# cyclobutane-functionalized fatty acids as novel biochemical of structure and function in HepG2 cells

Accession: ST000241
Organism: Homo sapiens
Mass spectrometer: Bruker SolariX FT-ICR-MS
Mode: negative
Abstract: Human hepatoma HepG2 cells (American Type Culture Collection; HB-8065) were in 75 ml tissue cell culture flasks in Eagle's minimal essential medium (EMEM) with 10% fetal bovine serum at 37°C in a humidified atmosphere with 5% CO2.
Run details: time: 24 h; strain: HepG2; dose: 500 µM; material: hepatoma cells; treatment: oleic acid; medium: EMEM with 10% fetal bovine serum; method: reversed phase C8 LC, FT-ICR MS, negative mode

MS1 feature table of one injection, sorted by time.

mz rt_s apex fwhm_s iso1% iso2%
788.500 1518 1.2e5 19 - -
862.539 1519 1.3e5 16 - -
800.526 1519 9.8e4 11 - -
612.483 1519 9.5e4 11 - -
659.501 1522 8.0e4 4 - -
355.576 1522 6.5e4 8 - -
262.187 1523 1.2e5 29 - -
714.453 1523 9.8e4 12 - -
827.085 1524 1.3e5 76 - -
278.861 1524 7.3e4 12 - -
773.565 1525 9.5e4 5 - -
715.521 1526 1.2e5 12 - -
357.262 1526 1.2e5 15 - -
817.539 1529 1.0e5 9 - -
778.544 1531 1.2e5 8 - -
741.464 1531 9.4e4 8 - -
782.477 1531 8.4e4 12 - -
357.764 1531 6.5e4 9 - -
748.570 1532 1.3e5 19 - -
1025.221 1533 1.3e5 4 - -
370.258 1533 1.1e5 14 - -
832.576 1534 1.2e5 27 - -
148.112 1534 1.0e5 13 - -
373.792 1534 6.4e4 9 - -
246.853 1535 8.9e4 9 - -
888.552 1540 1.2e5 6 - -
748.571 1543 1.3e5 36 - -
674.472 1543 1.2e5 16 - -
747.577 1543 1.2e5 39 - -
700.487 1544 9.4e4 17 - -
1526.046 1545 1.0e5 8 - -
750.558 1545 8.9e4 12 - -
1558.016 1548 1.0e5 12 115 -
981.101 1548 9.8e4 8 - -
840.546 1548 1.0e5 12 - -
815.533 1550 1.2e5 23 - -
778.545 1550 1.0e5 10 - -
741.537 1550 7.8e4 5 - -
865.558 1551 1.2e5 21 - -
1166.702 1551 1.0e5 9 - -
332.775 1553 1.2e5 14 - -
1038.646 1553 1.1e5 8 - -
687.532 1554 8.8e4 13 - -
682.514 1555 8.2e4 6 - -
1496.002 1557 1.2e5 13 103 -
806.559 1557 1.2e5 10 - -
213.181 1557 1.0e5 12 - -
1527.050 1558 1.2e5 12 - -
773.565 1560 1.1e5 21 - -
988.666 1561 1.1e5 8 - -
963.654 1562 1.2e5 13 - -
1581.012 1563 1.1e5 9 - -
857.589 1565 1.2e5 16 - -
878.568 1566 1.0e5 6 - -
807.577 1566 9.2e4 8 - -
832.576 1567 1.3e5 12 - -
766.601 1567 1.1e5 13 - -
767.478 1568 1.2e5 7 - -
511.403 1570 1.1e5 18 81 -
153.517 1570 6.3e4 9 - -
255.525 1571 8.7e4 8 - -
264.196 1571 8.2e4 9 - -
624.546 1571 6.8e4 6 - -
1552.055 1572 1.3e5 6 - -
776.546 1573 9.5e4 16 - -
818.572 1575 1.3e5 14 - -
774.526 1576 1.3e5 12 - -
791.536 1577 1.1e5 8 - -
671.069 1580 1.2e5 25 - -
692.542 1581 1.1e5 22 - -
790.414 1581 1.0e5 9 - -
1419.032 1582 1.3e5 15 - -
744.488 1582 1.3e5 13 - -
1505.065 1582 1.1e5 7 - -
358.258 1582 1.0e5 12 - -
143.312 1583 7.2e4 7 - -
1559.031 1585 1.3e5 13 - -
743.076 1585 1.1e5 10 - -
743.642 1585 9.1e4 7 - -
1392.050 1586 1.3e5 15 - -
185.891 1588 9.1e4 11 - -
344.258 1588 7.8e4 5 - -
1449.010 1591 1.1e5 13 - -
1498.014 1591 1.3e5 13 - -
665.580 1591 1.2e5 11 - -
806.519 1594 9.7e4 10 - -
1152.723 1595 1.0e5 10 - -
813.529 1597 9.7e4 23 - -
249.533 1598 6.5e4 36 - -
832.578 1599 1.0e5 23 - -
773.564 1599 9.4e4 21 - -
844.565 1600 7.2e4 8 - -
856.658 1601 1.1e5 5 - -
1174.251 1601 1.0e5 10 - -
1008.692 1602 9.8e4 8 - -
262.859 1602 7.5e4 15 - -
872.662 1604 9.2e4 6 - -
1528.066 1605 1.1e5 12 - -
786.511 1605 8.4e4 11 - -
741.511 1606 1.2e5 14 - -
